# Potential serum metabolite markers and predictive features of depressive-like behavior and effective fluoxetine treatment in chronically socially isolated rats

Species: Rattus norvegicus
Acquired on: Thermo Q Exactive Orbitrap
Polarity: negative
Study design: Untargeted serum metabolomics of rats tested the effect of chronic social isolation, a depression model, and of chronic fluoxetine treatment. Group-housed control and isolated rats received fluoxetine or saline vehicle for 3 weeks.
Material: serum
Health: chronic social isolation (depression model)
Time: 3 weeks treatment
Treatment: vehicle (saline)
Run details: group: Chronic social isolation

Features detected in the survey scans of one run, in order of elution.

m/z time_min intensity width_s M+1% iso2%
89.0026 23.69 6.4e4 66 - -
71.0139 23.69 6.1e4 17 - -
129.0207 23.69 2.1e4 89 - -
171.1036 23.69 1.4e4 462 - -
129.0572 23.75 2.8e5 26 - -
303.2326 23.75 7.6e3 36 - -
126.9372 23.80 4.7e5 119 - -
116.9085 23.80 2.7e5 63 - -
118.9053 23.80 2.5e5 10 - -
120.9025 23.80 8.5e4 106 - -
132.8691 23.86 4.5e5 148 - -
73.0296 23.86 1.6e4 89 - -
89.0067 23.86 1.5e4 96 - -
163.0410 23.86 9.0e3 125 - -
61.9883 24.02 4.7e5 43 - -
75.0089 24.02 3.4e5 20 - -
89.0155 24.02 4.3e4 33 - -
243.9131 24.02 8.3e3 96 - -
171.0672 24.02 8.2e3 139 - -
176.8269 24.08 2.2e4 46 - -
110.9443 24.08 8.4e3 13 - -
202.0421 24.08 8.1e3 115 - -
182.8604 24.08 7.7e3 30 - -
170.8342 24.13 3.4e5 46 6 -
118.9054 24.13 2.4e5 69 - -
174.8296 24.13 6.2e4 40 - -
224.8887 24.13 3.6e4 33 - -
186.9153 24.13 3.0e4 30 - -
136.8733 24.13 2.5e4 33 - -
198.9233 24.13 2.1e4 33 - -
226.8864 24.13 2.1e4 30 - -
193.8400 24.13 2.1e4 40 - -
199.8502 24.13 1.5e4 43 - -
190.9110 24.13 1.2e4 26 - -
337.0128 24.13 1.1e4 79 - -
228.8840 24.13 1.0e4 23 - -
138.8707 24.13 8.0e3 26 - -
222.8916 24.19 2.8e4 33 - -
180.8630 24.19 2.3e4 30 - -
134.8765 24.19 1.7e4 33 - -
154.9340 24.19 1.6e4 30 - -
200.9201 24.19 1.5e4 26 - -
269.0253 24.19 1.3e4 129 - -
156.9307 24.19 1.1e4 33 - -
202.9190 24.19 9.5e3 36 - -
286.9696 24.19 8.4e3 116 - -
188.9124 24.24 2.8e4 26 - -
178.8659 24.24 1.6e4 36 - -
168.8372 24.30 2.2e5 50 - -
172.8308 24.30 1.7e5 36 9 -
197.8528 24.30 2.6e4 46 - -
195.8558 24.30 2.3e4 33 - -
191.8434 24.30 1.5e4 46 - -
178.9784 24.30 1.4e4 238 - -
195.8377 24.30 1.1e4 36 - -
190.9504 24.30 9.4e3 59 - -
120.9025 24.35 7.8e4 23 - -
86.0253 24.35 1.0e4 53 - -
75.0090 24.41 3.1e5 23 - -
89.0160 24.46 5.7e4 33 - -
89.0026 24.46 5.5e4 50 - -
89.0343 24.46 3.6e4 50 - -
89.0366 24.46 3.1e4 16 - -
86.0002 24.52 1.4e5 16 - -
116.9085 24.57 2.5e5 23 - -
130.9312 24.57 5.3e4 827 - -
115.0162 24.57 2.6e4 792 - -
112.0054 24.57 8.7e3 276 - -
87.0207 24.57 7.6e3 40 - -
130.8763 24.63 8.9e3 79 - -
75.0089 24.68 3.3e5 16 - -
292.9865 24.68 1.4e4 116 - -
112.9910 24.68 1.1e4 133 - -
215.0103 24.68 7.7e3 381 - -
61.9883 24.85 4.5e5 10 - -
89.0482 24.85 3.8e4 16 - -
89.0382 24.85 1.9e4 43 - -
129.0570 24.90 3.1e5 26 - -
116.9085 24.90 2.2e5 33 - -
145.0518 24.90 4.5e4 129 - -
368.9499 24.90 1.5e4 66 - -
233.9580 24.90 9.3e3 43 - -
187.9531 24.90 7.6e3 63 - -
75.0089 24.96 3.3e5 20 - -
189.9323 24.96 8.7e4 53 - -
128.9345 25.01 2.4e5 30 - -
91.0293 25.01 1.9e5 50 - -
89.0474 25.01 6.1e4 49 - -
77.0157 25.01 1.3e4 40 - -
66.0097 25.07 4.8e4 79 - -
126.9373 25.12 4.0e5 17 - -
145.9428 25.12 2.8e4 59 - -
174.8298 25.29 2.3e4 50 - -
89.0026 25.34 5.5e4 93 - -
126.0209 25.34 3.9e4 23 - -
123.9032 25.34 7.5e3 258 - -
89.0139 25.40 2.0e4 20 - -
66.0097 25.62 6.3e4 53 - -
89.0476 25.67 5.0e4 30 - -
89.0337 25.67 4.5e4 20 - -
89.0153 25.67 4.0e4 20 - -
165.0566 25.90 8.9e3 130 - -
386.8412 25.90 8.6e3 143 - -
176.8441 25.90 7.9e3 321 - -
136.0527 25.95 7.9e3 30 - -
162.0206 25.95 7.9e3 140 - -
224.9092 25.95 7.6e3 47 - -
89.0339 26.01 2.6e4 37 - -
185.8461 26.06 3.4e4 187 - -
148.9712 26.06 9.7e3 30 - -
77.0156 26.12 9.8e3 37 - -
89.0479 26.17 4.9e4 37 - -
116.9085 26.29 1.4e5 37 - -
183.8490 26.29 5.4e4 117 - -
120.9025 26.29 4.2e4 27 - -
174.8296 26.29 2.1e4 54 - -
132.8691 26.34 2.8e5 47 - -
171.9479 26.34 1.8e4 124 - -
172.9586 26.34 1.6e4 40 - -
208.9352 26.34 1.3e4 40 - -
89.0419 26.34 1.0e4 47 - -
282.9576 26.34 8.9e3 47 - -
94.0395 26.34 7.5e3 137 - -
126.9372 26.40 3.2e5 34 - -
86.0002 26.40 2.1e5 130 - -
101.0254 26.40 1.3e5 175 - -
89.0472 26.40 5.5e4 77 - -
138.0320 26.40 2.5e4 196 - -
61.9882 26.46 5.2e5 20 - -
146.9842 26.51 5.9e4 273 - -
120.9025 26.51 4.5e4 13 - -
89.0337 26.51 2.7e4 17 - -
148.9811 26.51 2.2e4 212 - -
235.9539 26.51 1.2e4 40 - -
89.0126 26.51 1.2e4 20 - -
214.9710 26.51 7.6e3 141 - -
75.0089 26.57 2.6e5 13 - -
77.0156 26.68 1.2e4 23 - -
141.8691 26.79 2.2e5 44 - -
83.0255 26.79 8.8e4 166 - -
89.0027 26.79 4.9e4 20 - -
174.8298 26.79 1.7e4 37 - -
162.8469 26.79 1.2e4 57 - -
208.7871 26.79 7.9e3 57 - -
66.0097 26.85 7.5e4 47 - -
137.0256 26.85 4.1e4 60 - -
159.8796 26.90 2.7e5 121 - -
210.8678 26.90 1.8e4 107 - -
201.8223 26.90 8.4e3 34 - -
187.8527 26.90 7.7e3 23 - -
126.9372 26.96 3.1e5 37 - -
86.0002 26.96 2.1e5 17 - -
116.9085 26.96 1.5e5 27 - -
89.0344 26.96 4.4e4 33 - -
288.7667 26.96 8.1e3 74 - -
128.9343 27.07 2.2e5 20 - -
89.0074 27.07 9.5e3 80 - -
160.8359 27.13 1.2e4 111 - -
86.0001 27.18 2.5e5 13 - -
75.0090 27.18 2.4e5 67 - -
118.9054 27.18 1.6e5 37 - -
83.0255 27.18 8.9e4 20 - -
73.9707 27.18 6.3e4 118 - -
138.0320 27.18 3.2e4 40 - -
89.0161 27.18 3.2e4 27 - -
89.0347 27.18 3.1e4 30 - -
157.8842 27.18 1.5e4 121 - -
137.9063 27.18 1.3e4 171 - -
188.8954 27.18 8.7e3 84 - -
187.8733 27.18 8.6e3 107 - -
161.8767 27.24 1.8e5 104 - -
158.8477 27.24 1.3e5 134 - -
191.8559 27.24 1.2e5 114 - -
166.8340 27.24 6.3e4 134 - -
163.8739 27.24 2.6e4 104 - -
186.8649 27.24 1.0e4 165 - -
206.7897 27.24 9.0e3 97 - -
149.9980 27.24 9.0e3 81 - -
187.8430 27.24 7.9e3 177 - -
61.9882 27.29 4.8e5 13 - -
126.9372 27.29 2.9e5 37 - -
89.0029 27.29 4.6e4 44 - -
145.0518 27.29 3.8e4 117 - -
86.0002 27.35 2.3e5 10 - -
315.8332 27.35 1.3e4 64 - -
66.0097 27.41 8.7e4 17 - -
89.0476 27.41 4.7e4 54 - -
190.8594 27.41 2.0e4 111 - -
165.8375 27.41 1.6e4 107 - -
162.8345 27.41 1.2e4 67 - -
317.8301 27.41 8.9e3 67 - -
89.0020 27.46 3.7e4 13 - -
89.0033 27.63 3.3e4 13 - -
139.8740 27.63 2.7e4 114 - -
89.0343 27.63 2.6e4 40 - -
165.9068 27.63 1.5e4 215 - -
160.8501 27.63 1.0e4 80 - -
214.8806 27.69 2.0e5 117 - -
185.8664 27.69 8.0e4 117 - -
89.0473 27.69 3.6e4 30 - -
